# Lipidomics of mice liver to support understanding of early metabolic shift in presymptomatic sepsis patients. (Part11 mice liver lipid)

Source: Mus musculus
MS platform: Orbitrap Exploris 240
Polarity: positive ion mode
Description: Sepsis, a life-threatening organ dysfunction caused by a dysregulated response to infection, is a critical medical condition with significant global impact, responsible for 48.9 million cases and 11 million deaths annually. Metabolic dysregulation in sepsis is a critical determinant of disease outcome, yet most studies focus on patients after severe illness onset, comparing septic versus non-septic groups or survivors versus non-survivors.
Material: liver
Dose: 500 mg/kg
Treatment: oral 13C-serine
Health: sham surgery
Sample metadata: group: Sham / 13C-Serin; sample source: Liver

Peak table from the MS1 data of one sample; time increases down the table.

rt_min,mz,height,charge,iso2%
6.99,916.537,5.9e5,1,-
6.99,874.491,3.7e5,-,-
6.99,988.546,3.1e5,1,-
6.99,760.628,2.2e5,1,-
6.99,791.582,1.8e5,-,-
6.99,923.558,1.8e5,-,-
6.99,798.917,1.5e5,-,-
6.99,914.527,1.4e5,-,-
7.00,597.449,3.2e5,1,-
7.00,852.250,2.9e5,-,-
7.00,984.525,2.8e5,-,-
7.00,890.638,2.4e5,1,-
7.00,896.474,2.0e5,-,-
7.00,388.254,1.8e5,-,-
7.00,939.543,1.7e5,-,-
7.00,621.529,1.5e5,-,-
7.00,208.149,1.5e5,-,-
7.00,904.590,1.4e5,-,-
7.01,764.522,8.8e5,1,-
7.01,858.526,6.4e5,-,-
7.01,592.494,4.0e5,1,-
7.01,520.333,1.9e5,-,-
7.01,906.507,1.8e5,-,-
7.01,239.149,1.7e5,-,-
7.01,760.463,1.6e5,-,-
7.01,952.533,1.6e5,-,-
7.03,224.128,9.6e5,-,-
7.03,613.423,3.2e5,-,-
7.03,752.522,3.0e5,1,-
7.03,875.494,2.2e5,-,-
7.03,620.525,2.0e5,-,-
7.03,782.077,1.7e5,-,-
7.03,774.735,1.6e5,-,-
7.04,792.592,4.6e5,1,-
7.04,686.218,2.1e5,1,51
7.04,880.506,1.6e5,-,-
7.04,841.559,1.5e5,-,-
7.05,714.507,3.8e5,1,-
7.05,729.590,1.6e5,1,-
7.06,858.600,4.4e5,-,-
7.07,350.892,2.4e5,-,-
7.10,288.922,2.8e5,-,-
7.10,662.232,1.9e5,-,-
7.12,660.491,1.8e5,-,-
7.14,556.442,1.5e5,-,-
7.15,282.905,3.1e5,-,-
7.15,609.326,2.2e5,1,-
7.16,667.176,2.8e5,-,-
7.16,763.198,1.6e5,-,-
7.17,800.323,4.6e5,1,-
7.17,786.311,2.3e5,-,-
7.17,668.178,2.1e5,1,30
7.18,772.292,1.4e6,1,44
7.18,761.201,3.3e5,-,-
7.18,632.400,2.1e5,-,-
7.19,754.536,9.4e5,1,-
7.19,931.530,6.3e5,-,-
7.19,371.241,5.7e5,-,-
7.19,510.488,2.5e5,-,-
7.20,735.563,7.4e5,-,-
7.20,492.478,3.4e5,-,-
7.21,756.553,5.5e5,-,-
7.21,648.520,5.0e5,-,-
7.28,227.451,1.4e6,-,-
7.29,802.474,1.2e6,-,-
7.34,805.051,1.3e6,-,-
7.37,862.508,7.0e5,-,-
7.37,749.532,6.9e5,-,-
7.39,889.527,7.9e5,-,-
7.40,872.539,9.4e5,-,-
7.40,938.532,6.3e5,1,-
7.40,360.362,5.0e5,-,-
7.40,815.051,3.4e5,-,-
7.42,680.481,3.6e5,-,-
7.42,744.261,3.2e5,-,-
7.42,867.636,2.6e5,-,-
7.43,659.528,5.6e5,1,-
7.43,570.458,2.9e5,-,-
7.43,426.342,1.6e5,-,-
7.44,300.145,4.4e5,-,-
7.44,468.390,2.1e5,-,-
7.44,806.028,2.0e5,-,-
7.45,586.439,4.0e5,1,-
7.45,771.514,2.0e5,-,-
7.46,371.241,5.5e5,-,-
7.46,818.061,3.3e5,-,-
7.47,894.277,5.4e5,-,-
7.47,706.594,4.8e5,-,-
7.47,884.259,3.3e5,-,-
7.47,842.566,3.0e5,-,-
7.47,611.465,2.4e5,-,-
7.48,908.293,1.1e6,-,-
7.48,909.295,1.0e6,1,-
7.48,817.193,6.3e5,-,-
7.48,536.504,6.1e5,-,-
7.48,558.487,5.6e5,-,-
7.48,915.540,4.9e5,-,-
7.48,896.275,3.8e5,1,-
7.48,864.629,3.8e5,-,-
7.48,888.521,2.5e5,-,-
7.48,960.527,2.5e5,-,-
7.49,816.263,8.3e5,1,-
7.49,892.538,7.7e5,1,-
7.49,423.770,5.7e5,-,-
7.49,898.552,4.6e5,-,-
7.49,557.456,4.4e5,-,-
7.49,578.523,4.1e5,-,-
7.50,705.591,1.0e6,-,-
7.51,806.061,9.0e5,-,-
7.53,577.519,8.4e5,-,-
7.53,518.493,5.2e5,-,-
7.54,863.563,9.3e5,-,-
7.55,1207.332,1.1e6,2,-
7.55,802.548,8.4e5,-,-
7.56,795.068,9.4e5,-,-
7.57,792.584,1.4e6,-,-
7.57,771.064,1.3e6,-,-
7.57,1174.344,8.3e5,-,-
7.58,1172.827,1.4e6,-,-
7.58,399.264,1.1e6,-,-
7.60,1191.820,1.4e6,-,-
7.61,811.540,1.5e6,2,-
7.61,779.229,1.4e6,-,-
7.61,1190.320,1.1e6,1,-
7.61,227.449,1.1e6,-,-
7.61,1199.312,9.1e5,-,-
7.61,803.551,7.6e5,-,-
7.62,910.510,1.5e6,-,-
7.62,844.525,8.5e5,-,-
7.63,1221.808,1.1e6,-,-
7.63,779.046,1.1e6,-,-
7.66,1190.821,1.2e6,-,-
7.66,942.528,7.7e5,-,-
7.66,782.056,6.7e5,-,-
7.67,914.529,1.3e6,1,-
7.67,843.524,1.3e6,-,-
7.67,845.530,7.1e5,-,-
7.68,804.262,1.4e6,1,-
7.68,690.508,5.0e5,-,-
7.69,805.554,5.4e5,-,-
7.69,943.527,4.5e5,-,-
7.69,781.189,3.5e5,-,-
7.70,865.530,7.4e5,-,-
7.71,304.300,2.7e5,-,-
7.71,445.367,2.6e5,-,-
7.74,791.053,2.7e5,-,-
7.74,282.905,2.4e5,-,-
7.76,662.570,2.0e5,-,-
7.78,717.589,4.6e5,1,-
7.78,730.263,3.6e5,-,-
7.78,794.061,3.4e5,-,-
7.78,572.436,2.1e5,-,-
7.79,789.546,3.1e5,-,-
7.80,858.545,4.0e5,-,-
7.80,557.457,3.7e5,-,-
7.80,870.543,2.7e5,-,-
7.80,527.435,1.7e5,-,-
7.81,823.594,6.7e5,-,-
7.81,968.541,5.1e5,1,-
7.81,936.525,3.7e5,-,-
7.81,245.100,2.3e5,-,-
7.81,742.280,1.4e5,-,-
7.82,788.544,7.3e5,-,-
7.82,728.267,6.2e5,1,-
7.82,940.545,5.4e5,1,-
7.82,816.592,5.3e5,-,-
7.82,872.554,3.3e5,-,-
7.82,411.770,2.8e5,-,-
7.82,854.232,2.4e5,-,-
7.82,468.389,2.2e5,-,-
7.82,783.071,2.0e5,-,-
7.83,868.539,8.2e5,1,-
7.83,874.557,8.0e5,-,-
7.83,824.472,6.1e5,-,-
7.83,816.551,5.5e5,1,-
7.83,807.067,5.2e5,-,-
7.83,705.233,3.6e5,-,-
7.83,222.113,2.5e5,-,-
7.84,842.567,9.3e5,1,26
7.84,814.614,5.0e5,-,-
7.84,852.233,4.9e5,-,-
7.84,817.597,4.5e5,1,-
7.84,599.505,3.5e5,-,-
7.84,759.999,3.3e5,-,-
7.84,227.451,3.1e5,-,-
7.84,782.523,2.9e5,-,-
7.84,745.544,2.8e5,-,-
7.84,452.395,2.2e5,-,-
7.85,853.229,5.1e5,-,-
7.85,856.583,4.1e5,1,-
7.85,842.638,3.4e5,-,-
7.85,942.542,3.4e5,1,-
7.85,824.594,2.6e5,-,-
7.85,350.254,2.5e5,-,-
7.85,866.523,2.1e5,-,-
7.85,269.227,1.9e5,-,-
7.86,891.545,6.2e5,1,-
7.86,795.573,3.8e5,2,-
7.86,566.457,2.8e5,-,-
7.86,857.673,2.5e5,-,-
